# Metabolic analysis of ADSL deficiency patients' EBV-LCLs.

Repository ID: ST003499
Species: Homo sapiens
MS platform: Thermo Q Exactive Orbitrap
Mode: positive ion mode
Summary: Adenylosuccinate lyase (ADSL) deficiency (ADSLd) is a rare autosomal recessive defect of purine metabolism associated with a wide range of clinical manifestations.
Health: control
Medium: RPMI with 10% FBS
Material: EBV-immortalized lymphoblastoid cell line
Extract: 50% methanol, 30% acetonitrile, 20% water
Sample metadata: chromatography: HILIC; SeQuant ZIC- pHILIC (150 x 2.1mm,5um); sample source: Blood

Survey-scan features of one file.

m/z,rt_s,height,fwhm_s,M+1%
83.060,461,7.0e6,21,-
125.071,461,3.2e6,9,7
88.076,461,1.3e6,32,-
124.087,462,9.8e6,175,-
116.071,462,3.9e6,13,-
141.114,462,1.1e6,15,-
146.118,466,2.2e7,24,8
160.133,467,1.3e6,27,8
144.102,471,1.5e6,10,7
128.954,472,1.9e6,40,-
116.071,477,4.6e6,18,-
122.081,481,2.7e6,11,-
205.068,481,1.0e6,27,-
104.071,484,8.2e6,86,-
101.071,485,1.1e7,13,-
166.053,485,5.7e6,16,5
144.982,485,5.5e6,49,-
122.081,495,2.1e6,16,-
247.058,499,1.2e6,18,9
116.071,501,4.2e6,15,-
101.071,503,1.1e7,16,-
125.071,503,2.8e6,10,-
175.108,503,2.0e6,18,7
128.954,504,1.6e6,48,-
141.114,504,1.2e6,51,-
101.071,509,1.0e7,9,-
125.071,509,2.7e6,29,-
122.081,509,1.8e6,35,-
116.071,511,2.3e6,9,-
116.071,518,1.8e6,6,-
101.071,520,1.1e7,11,-
116.071,522,1.8e6,8,-
116.071,529,2.3e6,11,-
104.071,532,8.5e6,10,-
148.097,532,1.4e6,101,-
141.113,535,1.2e6,20,-
101.071,537,1.0e7,15,-
104.071,537,9.7e6,6,-
125.071,537,2.7e6,8,-
102.055,537,2.6e6,9,-
88.076,537,1.3e6,29,-
83.060,540,6.6e6,25,-
190.107,542,3.6e6,169,-
120.066,545,1.9e7,15,-
102.055,545,3.0e6,10,-
149.129,545,2.5e6,16,8
88.076,545,1.8e6,10,-
216.066,547,1.0e6,51,-
172.116,549,1.4e6,175,-
169.986,549,1.3e6,26,-
141.114,549,1.1e6,13,-
88.076,550,1.4e6,18,6
147.076,554,1.5e6,12,6
126.022,555,3.5e7,15,2
104.071,555,1.1e7,16,4
83.060,555,6.0e6,13,-
167.049,555,3.5e6,15,5
251.037,555,1.2e6,11,-
174.087,555,1.1e6,25,7
148.004,557,1.8e6,18,-
90.055,566,2.9e6,5,-
86.060,566,2.3e6,8,4
132.060,566,1.2e6,9,-
143.082,567,3.7e6,9,-
343.153,568,2.7e6,15,15
132.066,569,1.8e8,14,0
133.069,569,1.0e7,14,3
83.060,569,6.0e6,21,-
86.060,569,2.6e6,5,4
445.165,569,1.8e6,18,18
114.055,569,1.7e6,15,8
143.082,571,3.4e6,8,-
106.086,571,2.2e6,10,-
247.140,574,1.7e6,14,11
114.091,574,1.1e6,183,-
132.077,578,4.4e8,7,3
90.055,578,1.4e7,14,3
114.066,579,1.2e6,16,-
343.164,581,1.3e6,18,-
132.077,582,4.8e8,8,4
133.074,582,5.6e6,13,4
110.071,584,2.9e6,13,6
139.018,584,9.7e5,9,-
124.087,586,9.2e6,30,-
83.060,586,6.5e6,23,-
132.118,586,9.7e5,15,-
258.110,587,8.8e7,14,9
156.077,587,2.7e7,25,6
171.113,587,1.6e7,204,-
118.086,587,1.3e7,184,6
280.092,587,9.7e6,14,8
144.982,587,8.0e6,120,5
143.082,587,3.9e6,19,-
132.066,587,3.7e6,8,-
148.097,587,1.8e6,92,-
104.107,587,1.5e6,14,5
141.113,587,1.1e6,82,-
491.180,587,1.1e6,15,18
88.076,588,1.1e6,15,-
104.071,589,8.4e6,9,-
129.066,589,6.0e6,8,6
110.027,594,3.3e6,8,-
251.124,594,1.1e6,14,9
143.082,596,3.4e6,11,-
132.066,596,2.9e6,9,-
128.954,597,1.5e6,31,-
131.053,602,2.6e6,5,-
101.071,603,1.0e7,21,-
84.044,603,2.4e6,5,-
146.093,603,2.0e6,5,-
133.061,606,1.8e6,5,-
131.053,607,1.6e7,6,-
124.087,607,6.7e6,14,-
170.058,607,5.5e6,15,-
147.094,607,1.2e6,9,-
402.128,607,1.1e6,23,9
380.146,607,9.9e5,19,23
169.058,608,3.2e7,6,6
171.076,608,3.0e7,8,-
191.040,608,2.7e6,21,7
315.127,608,2.3e6,16,-
147.065,608,1.5e6,6,-
88.076,608,1.2e6,28,-
101.071,610,1.6e7,8,-
83.060,610,6.2e6,13,-
185.032,610,1.7e6,16,-
147.066,610,1.2e6,18,-
337.109,610,1.1e6,18,-
148.080,611,3.9e7,14,2
84.044,611,1.3e7,8,4
102.055,611,2.0e6,14,-
147.076,612,6.7e8,14,0
130.050,612,3.8e8,14,5
171.076,612,3.3e7,6,9
146.093,612,8.9e6,11,-
358.164,612,6.3e6,14,13
148.073,612,5.1e6,15,-
151.048,612,2.3e6,16,-
131.047,612,1.4e6,14,-
169.058,613,3.3e7,9,-
147.070,615,5.3e6,16,-
147.081,615,2.9e6,16,-
130.054,615,1.9e6,15,-
152.032,615,1.7e6,15,-
130.065,615,1.3e6,12,-
101.071,616,1.5e7,18,6
147.086,616,2.0e6,15,-
130.058,616,1.0e6,15,-
133.061,617,2.3e7,13,5
147.084,617,3.3e6,14,-
130.056,617,1.8e6,14,-
147.059,618,1.8e6,6,-
147.096,618,1.1e6,13,-
130.036,618,1.1e6,5,-
104.071,620,1.7e7,8,-
155.043,620,2.1e6,10,-
116.071,622,1.5e6,90,3
177.025,622,1.4e6,11,-
90.055,627,4.8e6,13,4
104.071,628,4.8e7,11,0
83.060,628,6.2e6,6,-
87.044,628,5.5e6,10,5
86.060,628,4.7e6,10,6
146.980,628,3.1e6,28,6
128.071,628,1.2e6,14,8
76.039,630,1.0e7,5,-
315.158,630,3.0e6,13,11
105.074,630,2.2e6,15,10
445.165,631,3.1e6,14,19
234.077,632,3.1e7,10,7
156.077,632,1.0e7,15,6
250.051,632,4.1e6,10,7
348.070,632,3.2e6,14,11
106.050,632,1.4e6,4,-
423.183,634,1.3e6,12,24
117.066,635,2.9e6,6,5
102.055,635,1.4e6,5,-
83.060,636,6.1e6,6,-
146.980,636,3.6e6,20,-
212.095,637,2.0e8,23,7
148.060,637,1.4e8,4,-
76.039,637,4.6e7,10,3
106.050,637,4.7e6,10,4
213.094,637,1.0e6,23,-
308.091,639,8.3e7,12,10
330.073,639,1.2e7,11,10
519.179,639,1.7e6,11,25
179.049,639,9.6e5,15,-
171.076,641,9.2e6,7,9
83.060,641,5.9e6,7,-
148.060,642,4.5e8,6,6
123.055,642,2.4e6,6,-
212.087,642,1.5e6,20,-
212.085,642,1.4e6,24,-
130.050,643,9.2e7,10,5
149.058,643,1.8e6,11,-
131.034,643,1.0e6,11,-
102.055,645,1.5e7,10,5
664.116,645,9.2e6,13,23
84.044,645,8.3e6,12,6
101.071,645,6.5e6,5,-
148.054,645,3.8e6,12,-
332.562,645,3.7e6,14,30
76.039,646,1.4e7,9,-
118.061,646,4.1e6,13,2
359.148,646,1.7e6,12,18
148.042,646,1.6e6,14,-
148.011,646,1.1e6,9,-
192.024,648,1.9e6,14,-
473.120,648,1.5e6,11,22
171.113,650,1.4e7,16,-
118.086,650,1.2e7,434,-
147.077,650,1.0e7,10,10
194.085,650,8.5e6,38,-
124.087,650,8.0e6,14,-
216.063,650,4.5e6,9,5
189.123,650,3.9e6,60,-
123.055,650,3.9e6,18,5
148.097,650,1.9e6,13,-
148.068,650,1.6e6,14,-
238.045,650,1.0e6,9,-
104.071,651,1.2e7,21,-
101.071,651,7.8e6,16,-
125.071,651,1.9e6,149,6
361.183,651,1.5e6,9,13
315.158,651,1.2e6,18,14
227.114,651,1.0e6,8,14
250.051,652,3.2e6,13,8
136.062,652,2.1e6,16,-
234.077,654,1.9e7,13,8
445.165,655,1.9e6,10,15
134.045,657,8.1e6,5,-
144.982,659,7.0e6,15,-
178.009,660,1.5e6,8,-
176.103,661,2.0e6,11,8
159.076,661,1.0e6,10,-
134.045,662,1.5e7,8,7
184.044,662,1.1e6,13,-
120.102,662,9.8e5,8,-
88.039,664,1.1e6,10,-
395.161,665,7.5e6,14,15
184.100,665,4.2e6,12,4
184.062,665,2.8e6,10,-
156.042,665,2.7e6,13,-
184.140,665,1.8e6,6,-
339.108,665,1.7e6,9,-
88.076,665,1.1e6,30,-
262.051,666,2.8e7,16,4
124.087,666,6.1e6,127,-
427.106,666,3.6e6,9,18
184.073,667,1.2e9,12,5
367.139,667,3.9e7,10,11
101.071,667,8.8e6,10,-
83.060,667,6.3e6,13,-
139.018,667,1.5e6,35,-
578.227,669,3.3e6,10,18
125.000,669,2.9e6,12,-
550.206,669,2.1e6,6,-
104.107,669,1.0e6,18,-
184.087,670,2.0e6,14,-
184.005,670,2.0e6,16,-
184.142,670,1.8e6,13,-
206.055,671,2.2e7,16,6
389.121,671,5.7e6,10,9
184.097,671,4.2e6,11,-
600.209,671,1.5e6,9,-
449.088,671,1.2e6,7,-
98.984,671,1.1e6,9,-
417.143,672,5.2e6,9,13
284.033,672,1.3e6,19,-
628.230,672,1.1e6,7,25
228.037,675,9.6e5,16,-
445.165,676,3.3e6,11,15
143.082,677,2.3e6,6,-
234.077,680,1.9e7,39,7
250.051,681,2.7e6,38,-
104.071,687,7.8e6,43,-
143.082,687,2.6e6,22,7
128.954,687,1.8e6,23,-
83.060,689,4.5e6,139,-
489.115,691,1.5e6,10,17
171.113,693,8.4e6,8,-
146.980,693,2.7e6,23,-
216.067,696,1.1e6,41,-
399.145,699,9.1e6,14,16
74.096,699,2.8e6,17,6
608.089,701,5.7e6,10,19
204.087,701,2.8e6,10,9
625.115,701,2.1e6,10,19
630.071,701,1.3e6,10,24
186.076,701,1.1e6,13,10
212.043,703,3.8e6,9,5
171.113,708,7.9e6,13,-
143.082,709,2.2e6,9,-
139.018,709,1.6e6,43,-
128.954,709,1.5e6,11,-
142.026,710,1.2e6,4,-
349.054,713,1.4e6,11,12
143.082,714,2.4e6,247,-
142.027,717,4.5e6,10,3
144.982,718,6.2e6,188,-
146.980,718,2.8e6,40,5
428.037,729,5.5e6,20,11
104.107,730,7.0e6,5,-
171.113,732,5.2e6,8,-
166.098,732,2.5e6,13,-
147.076,733,2.2e6,8,5
130.050,733,1.9e6,9,6
148.060,733,1.8e6,14,5
104.107,734,2.4e7,5,-
104.107,743,1.4e8,15,0
105.110,743,7.8e6,14,2
146.980,744,2.6e6,204,-
131.118,744,1.9e6,14,7
617.948,749,2.0e6,20,-
705.939,749,9.8e5,20,-
584.089,751,2.1e6,11,17
422.036,751,1.5e6,10,10
405.009,751,1.2e6,10,14
706.082,751,1.1e6,28,-
618.073,753,2.1e6,20,-
618.199,753,1.5e6,20,-
706.226,753,1.4e6,24,-
617.823,754,1.3e6,27,61
621.319,778,2.9e6,34,-
621.193,781,2.3e6,31,7
827.755,784,1.1e6,30,-
710.078,785,7.8e6,33,2
709.934,785,7.6e6,35,3
710.221,785,5.7e6,35,-
710.364,785,3.2e6,36,-
828.089,785,3.1e6,38,81
709.648,785,2.4e6,33,-
621.444,786,3.1e6,36,-
621.569,786,2.8e6,30,-
827.922,786,2.5e6,34,155
621.068,786,1.1e6,33,23
508.003,787,1.0e7,19,12
709.791,787,5.5e6,35,8
710.507,787,2.1e6,34,-
621.695,787,1.6e6,33,-
212.095,791,6.8e7,48,7
194.085,791,4.2e6,60,-
710.651,792,9.6e5,36,-
124.087,796,4.0e6,13,-
171.113,802,6.9e6,43,-
247.094,802,2.5e6,39,11
136.062,807,1.1e7,38,6
171.113,810,6.6e6,33,-
164.128,816,1.2e6,18,-
203.150,817,3.3e6,14,8
104.071,823,5.5e6,174,-
139.018,826,1.8e6,62,-
160.076,826,1.4e6,28,-
502.002,826,1.1e6,19,12
369.250,843,1.2e6,14,18
234.077,847,4.5e6,278,-
189.160,847,1.6e6,12,9
133.097,867,2.2e6,14,6
116.071,867,2.1e6,19,5
161.128,871,4.9e6,6,-
161.128,875,5.9e6,10,8
144.102,876,1.5e6,13,7
246.181,899,2.3e6,13,10
171.113,900,6.4e6,41,-
171.113,906,6.0e6,14,-
157.170,912,1.8e6,82,-
147.113,922,1.7e6,13,6
171.113,930,6.4e6,19,-
175.119,948,9.4e7,15,7
124.087,948,3.0e6,6,-
146.980,948,1.9e6,5,-
176.116,948,1.3e6,18,7
130.098,948,1.1e6,15,-
386.207,949,1.9e6,14,14
171.113,953,6.1e6,19,-
83.060,960,2.1e6,118,-
104.071,962,3.2e6,54,-
136.062,962,1.1e6,121,-
144.982,970,4.5e6,224,-
146.980,970,2.0e6,125,-
218.186,982,3.0e6,42,11
171.113,986,6.8e6,64,-
124.087,986,3.6e6,117,-
139.018,986,2.5e6,194,5
104.071,1007,3.0e6,41,-
139.018,1033,2.3e6,41,-
104.071,1042,2.7e6,29,-
105.042,1074,1.4e6,10,-
105.042,1079,2.5e6,5,-
128.948,1079,1.8e6,13,-
83.060,1079,1.4e6,13,-
309.204,1080,1.2e6,31,20
128.938,1080,1.2e6,10,-
169.980,1081,1.4e6,20,-
128.960,1081,9.7e5,19,-
212.936,1082,5.8e6,18,3
106.972,1082,3.5e6,10,-
592.829,1082,1.8e6,15,-
884.794,1082,1.7e6,13,18
